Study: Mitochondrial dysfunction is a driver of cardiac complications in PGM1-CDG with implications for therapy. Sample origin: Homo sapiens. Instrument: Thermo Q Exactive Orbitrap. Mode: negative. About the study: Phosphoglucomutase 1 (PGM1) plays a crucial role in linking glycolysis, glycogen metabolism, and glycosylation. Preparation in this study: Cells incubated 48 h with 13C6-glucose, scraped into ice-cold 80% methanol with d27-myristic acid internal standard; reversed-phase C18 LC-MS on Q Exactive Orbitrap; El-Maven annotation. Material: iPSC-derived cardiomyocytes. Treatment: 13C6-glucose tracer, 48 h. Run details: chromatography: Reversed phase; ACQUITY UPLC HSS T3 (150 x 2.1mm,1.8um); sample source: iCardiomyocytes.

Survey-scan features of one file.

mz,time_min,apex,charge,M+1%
116.929,1.76,1.3e7,-,-
151.026,1.77,6.5e5,-,-
141.017,1.78,1.1e7,-,-
99.009,1.78,5.0e5,-,-
198.075,1.79,4.5e5,-,-
119.035,1.81,4.0e6,-,-
140.012,1.83,4.9e6,-,-
160.936,1.84,1.9e6,-,-
114.056,1.85,6.3e6,-,-
141.017,1.86,1.4e7,1,4
119.035,1.86,4.5e6,-,-
121.030,1.86,2.9e6,-,-
134.047,1.86,5.8e5,-,-
140.012,1.87,7.4e6,-,-
180.067,1.89,4.5e6,-,-
156.991,1.89,1.3e6,-,-
293.031,1.93,4.8e5,-,-
119.035,1.94,5.0e6,-,-
291.988,1.97,1.2e6,-,-
370.922,2.00,5.1e5,-,-
411.935,2.01,6.7e5,-,-
412.933,2.01,4.4e5,-,-
119.035,2.02,3.9e6,-,-
140.012,2.04,1.0e7,-,-
141.017,2.04,9.3e6,-,-
281.030,2.07,4.6e5,-,-
140.012,2.11,1.0e7,-,-
155.002,2.11,2.1e6,-,-
316.971,2.12,7.1e5,-,-
119.035,2.13,4.5e6,-,-
140.012,2.15,1.2e7,-,-
236.971,2.15,9.1e6,-,-
116.929,2.15,8.0e6,-,-
148.044,2.15,3.5e6,1,7
271.940,2.15,1.4e6,-,-
256.950,2.15,6.7e5,-,-
255.952,2.15,6.6e5,-,-
140.012,2.20,9.5e6,-,-
119.035,2.24,4.1e6,-,-
235.979,2.24,8.1e5,-,-
130.087,2.25,3.7e6,-,-
148.044,2.28,3.1e6,-,-
116.929,2.31,7.8e6,-,-
115.921,2.31,3.3e6,-,-
158.939,2.31,1.4e6,-,-
130.087,2.34,1.1e7,-,-
119.035,2.35,3.2e6,-,-
249.978,2.35,2.3e6,-,-
236.976,2.35,1.8e6,1,19
232.975,2.35,1.1e6,-,-
207.967,2.35,7.0e5,-,-
119.035,2.43,3.3e6,-,-
119.035,2.46,3.8e6,-,-
119.035,2.51,3.5e6,-,-
119.035,2.58,4.2e6,-,-
140.012,2.59,7.9e6,-,-
212.090,2.59,1.2e6,-,-
180.067,2.60,4.3e6,-,-
131.091,2.60,2.0e6,1,7
141.017,2.65,8.4e6,-,-
307.046,2.65,1.9e6,-,-
306.049,2.65,9.4e5,1,9
141.017,2.78,8.3e6,-,-
180.067,2.79,4.7e6,-,-
180.067,2.84,4.8e6,-,-
181.070,2.87,4.7e5,1,8
115.921,2.90,3.0e6,-,-
141.017,2.91,8.2e6,-,-
119.035,3.04,3.8e6,-,-
116.929,3.08,8.4e6,-,-
119.035,3.14,4.6e6,-,-
155.002,3.14,2.3e6,-,-
119.035,3.21,4.1e6,-,-
116.929,3.24,9.8e6,-,-
140.012,3.25,1.0e7,-,-
141.017,3.25,9.7e6,-,-
115.921,3.25,3.6e6,-,-
235.978,3.25,6.9e5,-,-
141.017,3.31,9.9e6,-,-
119.035,3.33,3.9e6,-,-
115.921,3.33,3.3e6,-,-
116.929,3.34,9.7e6,-,-
156.013,3.44,2.0e6,-,-
78.959,3.48,8.9e5,-,-
115.921,3.52,3.0e6,-,-
140.012,3.53,1.6e7,-,-
116.929,3.53,1.1e7,-,-
222.015,3.53,9.7e5,-,-
78.959,3.54,1.0e6,-,-
281.030,3.56,9.0e5,-,-
140.012,3.58,1.5e7,-,-
116.929,3.62,1.1e7,-,-
119.035,3.63,3.9e6,-,-
78.959,3.63,9.3e5,-,-
115.921,3.69,2.8e6,-,-
119.035,3.70,3.4e6,-,-
141.017,3.77,1.0e7,-,-
116.929,3.78,1.1e7,-,-
119.035,3.81,3.7e6,-,-
242.080,3.82,3.2e6,-,-
168.043,3.86,1.4e6,-,-
121.030,3.87,1.9e6,-,-
236.971,3.92,5.6e6,-,-
115.921,3.92,3.4e6,-,-
156.013,3.97,2.6e6,-,-
140.012,3.99,5.5e6,-,-
119.035,3.99,4.2e6,-,-
141.017,4.05,1.0e7,-,-
116.929,4.05,9.4e6,-,-
141.017,4.13,1.0e7,-,-
115.921,4.16,3.1e6,-,-
116.929,4.20,8.7e6,-,-
140.012,4.22,3.6e6,-,-
142.020,4.23,4.5e5,-,-
141.017,4.28,9.7e6,-,-
116.929,4.28,8.2e6,-,-
142.020,4.31,4.7e5,-,-
119.035,4.35,4.2e6,-,-
140.012,4.38,3.1e6,-,-
115.921,4.38,3.0e6,-,-
142.020,4.38,4.9e5,-,-
119.035,4.44,4.2e6,-,-
116.929,4.46,8.9e6,-,-
156.013,4.54,2.2e6,1,7
119.035,4.61,3.5e6,-,-
141.017,4.68,1.1e7,-,-
119.035,4.69,4.2e6,-,-
115.921,4.69,3.0e6,-,-
115.921,4.78,3.0e6,-,-
141.017,4.79,1.1e7,-,-
116.929,4.79,8.2e6,-,-
141.017,4.83,1.3e7,-,-
119.035,4.86,4.5e6,-,-
155.002,4.86,3.2e6,-,-
114.056,4.89,2.3e6,-,-
141.017,4.90,1.3e7,-,-
116.929,4.91,9.6e6,-,-
119.035,5.04,4.1e6,-,-
141.017,5.05,1.2e7,-,-
116.929,5.06,1.0e7,-,-
146.046,5.06,3.0e6,-,-
148.053,5.06,1.8e6,-,-
115.921,5.09,2.8e6,-,-
156.013,5.12,2.3e6,-,-
212.075,5.13,1.6e7,-,-
141.017,5.13,1.2e7,-,-
116.929,5.13,1.1e7,-,-
119.035,5.23,4.7e6,-,-
141.017,5.26,1.3e7,-,-
236.971,5.27,4.7e6,-,-
146.046,5.27,4.7e6,-,-
156.013,5.32,2.1e6,-,-
156.103,5.33,3.6e6,-,-
146.046,5.42,6.0e6,-,-
141.017,5.55,1.3e7,-,-
115.921,5.55,3.2e6,-,-
119.035,5.61,5.9e6,-,-
141.017,5.63,1.2e7,-,-
146.046,5.63,6.6e6,-,-
220.960,5.63,1.5e6,-,-
177.968,5.63,1.4e6,-,-
146.046,5.69,6.5e6,-,-
303.961,5.70,9.3e5,-,-
221.958,5.71,2.2e6,-,-
141.017,5.73,1.2e7,-,-
148.053,5.81,5.3e6,-,-
164.072,5.82,8.3e6,-,-
146.046,5.83,9.2e6,-,-
119.035,5.83,5.0e6,-,-
164.072,5.87,1.5e7,1,10
341.031,5.87,1.3e6,1,13
246.074,5.87,8.8e5,1,13
340.033,5.87,6.5e5,1,14
253.987,5.87,4.5e5,-,-
99.009,5.89,5.7e5,-,-
119.035,5.95,4.6e6,-,-
146.046,5.96,1.1e7,-,-
141.017,5.98,1.3e7,-,-
148.053,5.98,8.2e6,-,-
119.035,6.03,5.0e6,-,-
217.003,6.04,1.7e6,-,-
146.046,6.05,1.3e7,-,-
148.053,6.05,7.9e6,-,-
174.955,6.05,7.0e5,-,-
189.052,6.05,4.6e5,1,14
160.062,6.10,2.6e6,1,5
318.973,6.10,8.0e5,-,-
271.940,6.11,1.9e6,-,-
317.976,6.12,2.7e6,-,-
300.127,6.12,8.1e5,-,-
141.017,6.13,1.3e7,-,-
316.978,6.13,2.0e6,-,-
222.956,6.18,5.7e5,-,-
302.963,6.19,6.7e5,-,-
151.063,6.21,1.9e6,-,-
223.020,6.21,6.2e5,-,-
146.046,6.22,1.6e7,-,-
141.017,6.22,1.3e7,-,-
149.056,6.22,4.3e6,-,-
132.030,6.22,2.8e6,-,-
208.950,6.22,2.4e6,-,-
127.001,6.22,2.1e6,-,-
116.929,6.26,1.6e7,-,-
87.045,6.27,2.9e6,-,-
115.921,6.27,2.8e6,-,-
213.908,6.27,8.4e5,-,-
119.035,6.28,5.1e6,-,-
94.981,6.28,5.4e5,-,-
149.056,6.29,5.2e6,-,-
150.059,6.31,5.9e6,-,-
141.017,6.33,1.2e7,-,-
115.921,6.33,2.8e6,-,-
149.056,6.35,9.1e6,-,-
150.059,6.35,8.4e6,-,-
151.063,6.35,4.2e6,-,-
128.035,6.37,3.5e6,-,-
130.042,6.37,1.8e6,-,-
151.063,6.40,8.3e6,-,-
128.035,6.43,6.8e6,-,-
247.978,6.44,1.0e6,-,-
194.906,6.44,7.7e5,-,-
102.056,6.45,5.4e6,-,-
130.042,6.45,4.2e6,-,-
129.039,6.45,1.3e6,-,-
319.094,6.45,9.8e5,-,-
133.052,6.45,8.3e5,-,-
318.090,6.45,7.6e5,-,-
354.029,6.45,5.1e5,-,-
185.977,6.46,5.3e5,-,-
116.929,6.47,9.2e6,-,-
103.059,6.47,2.9e6,-,-
132.049,6.47,1.8e6,-,-
105.066,6.47,7.2e5,-,-
249.984,6.47,4.7e5,-,-
245.971,6.48,1.9e6,1,17
104.063,6.48,1.3e6,-,-
151.063,6.49,1.4e7,1,2
128.035,6.49,8.8e6,1,17
130.042,6.49,4.6e6,-,-
131.045,6.49,1.9e6,-,-
183.971,6.49,8.8e5,1,22
248.981,6.49,5.2e5,-,-
201.981,6.49,4.4e5,-,-
119.035,6.50,4.8e6,-,-
115.921,6.50,3.0e6,-,-
352.022,6.50,7.0e5,-,-
295.105,6.50,4.8e5,-,-
99.009,6.50,4.4e5,-,-
320.097,6.51,7.1e5,-,-
315.080,6.52,1.1e6,1,35
350.016,6.52,6.1e5,1,36
191.020,6.54,5.5e5,-,-
98.025,6.54,8.7e5,-,-
317.087,6.55,1.3e6,-,-
146.043,6.55,7.6e5,1,17
103.031,6.55,5.8e5,-,-
115.921,6.56,3.3e6,-,-
114.056,6.56,2.2e6,-,-
263.993,6.56,8.7e5,-,-
132.030,6.57,4.2e6,-,-
119.035,6.60,4.9e6,-,-
170.035,6.61,8.4e5,-,-
141.017,6.62,1.0e7,-,-
128.035,6.64,4.4e6,-,-
134.037,6.64,2.6e6,-,-
168.028,6.64,1.6e6,-,-
263.982,6.64,5.6e5,-,-
261.986,6.65,1.4e6,-,-
228.049,6.65,1.2e6,1,19
264.991,6.65,9.6e5,-,-
230.055,6.65,6.8e5,-,-
132.030,6.67,7.6e6,-,-
262.984,6.67,1.6e6,-,-
134.037,6.68,3.3e6,-,-
134.037,6.74,5.2e6,-,-
135.040,6.76,4.3e6,-,-
141.017,6.79,1.5e7,-,-
119.035,6.79,5.1e6,-,-
115.921,6.79,3.2e6,-,-
135.040,6.82,6.1e6,-,-
151.063,6.85,1.3e6,-,-
135.040,6.88,7.6e6,-,-
176.093,6.89,5.0e5,-,-
135.040,6.91,9.0e6,-,-
141.017,6.93,1.5e7,-,-
247.971,6.97,1.1e6,1,23
248.969,6.99,1.5e6,1,22
135.040,7.00,9.4e6,-,-
214.033,7.00,1.4e6,1,24
216.040,7.00,6.4e5,-,-
217.043,7.00,4.5e5,-,-
115.004,7.00,4.4e5,-,-
134.037,7.01,1.3e7,-,-
133.034,7.01,6.5e6,1,4
146.046,7.01,5.3e6,-,-
136.044,7.01,3.8e6,-,-
88.040,7.01,1.0e6,-,-
249.978,7.01,7.1e5,-,-
90.047,7.01,5.8e5,-,-
221.945,7.02,5.2e5,-,-
287.049,7.02,4.6e5,-,-
250.975,7.03,6.1e5,-,-
115.921,7.05,3.7e6,-,-
236.015,7.07,5.6e5,1,23
119.035,7.15,5.1e6,-,-
220.960,7.24,1.4e6,-,-
115.921,7.27,4.4e6,-,-
119.035,7.32,6.2e6,-,-
306.192,7.34,5.4e5,-,-
98.061,7.37,5.0e5,-,-
221.958,7.41,2.3e6,1,6
303.961,7.41,1.6e6,-,-
174.955,7.41,7.6e5,-,-
280.176,7.44,7.1e5,-,-
140.108,7.45,2.4e6,-,-
177.968,7.45,1.5e6,-,-
184.896,7.45,6.3e5,-,-
270.942,7.46,8.6e5,-,-
302.963,7.51,1.0e6,-,-
115.921,7.53,5.8e6,-,-
222.956,7.54,4.8e5,-,-
411.935,7.60,4.4e5,-,-
353.943,7.63,6.6e5,-,-
115.921,7.64,6.0e6,-,-
127.001,7.65,4.6e6,1,3
322.186,7.65,2.2e6,1,16
155.002,7.66,9.9e6,-,-
85.030,7.66,5.9e5,-,-
209.004,7.66,4.8e5,-,-
72.993,7.71,4.7e5,-,-
89.926,7.71,4.5e5,-,-
271.940,7.72,4.1e6,-,-
132.067,7.72,5.0e5,-,-
117.929,7.74,3.4e6,-,-
240.968,7.74,4.9e5,-,-
119.035,7.78,6.4e6,-,-
316.121,7.78,5.6e5,-,-
115.921,7.80,6.5e6,-,-
207.952,7.80,8.4e5,-,-
186.885,7.83,5.8e5,-,-
290.953,7.85,1.0e6,-,-
96.970,7.90,9.1e6,-,-
115.921,7.90,7.3e6,-,-
262.166,7.90,1.6e6,-,-
116.927,7.90,7.3e5,-,-
273.038,7.90,5.4e5,-,-
547.122,7.91,5.4e5,-,-
214.906,7.94,4.7e5,-,-
213.908,7.95,2.2e6,-,-
238.870,7.95,5.3e5,-,-
130.087,7.95,4.8e5,-,-
280.168,7.98,6.4e5,-,-
295.911,8.01,7.3e5,-,-
158.119,8.02,6.2e6,-,-
208.950,8.02,5.0e6,-,-
238.969,8.02,2.1e6,-,-
75.009,8.02,1.7e6,-,-
212.910,8.02,1.2e6,-,-
305.022,8.02,6.9e5,-,-
175.962,8.02,6.7e5,-,-
174.114,8.03,1.0e6,-,-
136.040,8.03,7.3e5,-,-
219.979,8.03,6.0e5,-,-
168.067,8.03,4.5e5,-,-
94.981,8.04,2.0e6,-,-
156.991,8.04,1.1e6,-,-
237.974,8.04,9.2e5,-,-
118.927,8.06,1.0e6,-,-
159.894,8.06,6.1e5,-,-
156.895,8.06,5.2e5,-,-
155.002,8.07,1.1e7,-,-
115.921,8.07,8.7e6,-,-
317.976,8.07,7.4e6,-,-
117.929,8.07,3.9e6,-,-
99.926,8.07,1.5e6,-,-
147.020,8.07,1.1e6,-,-
99.009,8.07,8.8e5,-,-
240.871,8.07,8.2e5,-,-
237.871,8.07,5.0e5,-,-
399.979,8.09,1.2e6,-,-
398.982,8.09,1.0e6,-,-
445.053,8.10,1.4e6,1,16
335.078,8.10,7.4e5,-,-
354.176,8.10,4.9e5,-,-
401.130,8.10,4.8e5,-,-
235.978,8.11,2.2e6,-,-
318.974,8.11,1.9e6,-,-
236.977,8.11,1.6e6,1,20
316.978,8.12,5.0e6,-,-
299.006,8.12,7.3e5,-,-
318.979,8.12,6.4e5,-,-
140.012,8.13,2.4e6,-,-
218.140,8.13,2.2e6,-,-
236.971,8.14,1.4e7,-,-
96.970,8.14,1.1e7,-,-
217.003,8.14,4.7e6,1,7
87.009,8.14,3.1e6,-,-
223.020,8.14,3.0e6,-,-
300.127,8.14,2.2e6,1,10
201.026,8.14,2.2e6,-,-
